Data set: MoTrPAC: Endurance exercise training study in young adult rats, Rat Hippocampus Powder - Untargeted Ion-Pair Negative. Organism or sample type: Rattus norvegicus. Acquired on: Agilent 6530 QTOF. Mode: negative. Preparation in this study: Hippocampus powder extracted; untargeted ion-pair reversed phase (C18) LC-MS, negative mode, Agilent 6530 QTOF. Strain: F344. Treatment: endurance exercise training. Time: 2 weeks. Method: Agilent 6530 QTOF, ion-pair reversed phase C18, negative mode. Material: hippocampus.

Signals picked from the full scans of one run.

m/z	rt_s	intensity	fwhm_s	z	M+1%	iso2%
498.054	461	3.0e3	7	-	-	-
779.183	461	2.7e3	5	-	-	-
214.182	461	2.5e3	13	-	-	-
463.074	461	2.4e3	7	-	-	-
726.099	461	2.2e3	6	-	-	-
505.000	461	2.1e3	14	-	-	-
387.025	461	1.7e3	18	-	-	-
340.992	461	1.7e3	14	-	-	-
748.080	461	1.6e3	4	-	-	-
558.068	461	1.6e3	7	-	-	-
742.072	461	1.5e3	6	-	-	-
565.002	461	1.4e3	10	-	-	-
580.052	461	1.4e3	5	-	-	-
580.988	461	1.4e3	14	-	-	-
676.077	461	1.3e3	10	-	-	-
682.135	462	5.8e3	6	-	-	-
478.023	462	3.6e3	7	1	31	-
986.126	462	2.3e3	7	-	-	-
651.034	462	1.8e3	9	-	-	-
1008.103	462	1.7e3	8	-	-	-
629.050	462	1.7e3	9	-	-	-
494.197	462	1.6e3	4	-	-	-
511.227	462	1.6e3	7	-	-	-
141.017	462	1.6e3	15	-	-	-
299.007	462	1.5e3	9	-	-	-
926.108	462	1.3e3	4	-	-	-
234.975	462	1.3e3	8	-	-	-
467.051	462	1.2e3	14	-	-	-
585.043	463	5.9e3	7	1	22	-
481.059	463	3.4e3	12	-	-	-
520.997	463	3.4e3	8	-	-	-
445.010	463	3.3e3	10	-	-	-
503.041	463	3.1e3	14	-	-	-
682.090	463	2.9e3	9	-	-	-
358.947	463	2.6e3	12	-	-	-
942.122	463	2.1e3	7	-	-	-
964.108	463	1.9e3	6	-	-	-
622.992	463	1.7e3	15	-	-	-
426.026	463	1.6e3	9	-	-	-
356.994	463	1.6e3	6	-	-	-
845.071	463	1.4e3	9	-	-	-
378.988	463	1.4e3	12	-	-	-
363.008	464	4.1e3	9	-	-	-
438.994	464	3.7e3	9	-	-	-
607.025	464	3.6e3	8	1	32	-
563.061	464	3.0e3	6	-	-	-
489.036	464	2.5e3	10	-	-	-
920.136	464	2.3e3	7	1	50	41
867.053	464	2.2e3	6	-	-	-
801.064	464	2.0e3	7	-	-	-
889.035	464	2.0e3	5	-	-	-
602.998	464	1.8e3	9	-	-	-
578.194	464	1.6e3	5	-	-	-
957.978	464	1.5e3	10	-	-	-
704.999	464	1.3e3	8	-	-	-
548.096	465	4.0e3	7	-	-	-
563.014	465	2.9e3	5	-	-	-
423.025	465	2.4e3	12	-	-	-
527.011	465	2.4e3	9	-	-	-
823.043	465	2.0e3	6	-	-	-
343.999	465	1.8e3	12	-	-	-
417.012	465	1.4e3	5	-	-	-
429.021	466	6.1e3	7	1	13	-
447.026	466	1.4e3	3	-	-	-
451.004	467	4.5e3	8	-	-	-
96.970	467	2.5e3	6	-	-	-
168.992	467	2.5e3	9	-	-	-
494.965	467	1.5e3	7	-	-	-
376.118	467	1.5e3	17	-	-	-
733.013	467	1.4e3	7	-	-	-
924.986	467	1.3e3	4	-	-	-
61.989	468	4.9e3	23	-	-	-
451.001	468	3.9e3	8	-	-	-
702.134	470	3.3e3	5	-	-	-
797.023	470	2.1e3	6	1	38	-
469.228	470	2.0e3	8	-	-	-
865.070	470	1.9e3	6	-	-	-
887.050	470	1.9e3	5	-	-	-
268.916	471	3.0e3	11	-	-	-
627.065	471	2.9e3	6	-	-	-
553.047	471	2.6e3	7	-	-	-
511.037	471	2.5e3	5	-	-	-
469.231	471	2.2e3	10	-	-	-
599.987	471	2.1e3	6	-	-	-
545.066	471	1.9e3	7	-	-	-
690.020	471	1.6e3	9	-	-	-
567.049	471	1.5e3	4	-	-	-
967.024	471	1.4e3	8	-	-	-
1143.040	471	1.4e3	6	-	-	-
703.006	471	1.3e3	8	-	-	-
913.066	471	1.3e3	5	-	-	-
536.991	471	1.3e3	7	-	-	-
605.041	472	6.6e3	8	1	21	-
951.059	472	5.8e3	7	1	33	-
502.999	472	3.1e3	7	-	-	-
423.971	472	3.1e3	7	-	-	-
767.023	472	2.7e3	6	-	-	-
471.040	472	2.4e3	7	-	-	-
524.981	472	2.2e3	7	-	-	-
706.994	472	2.2e3	7	-	-	-
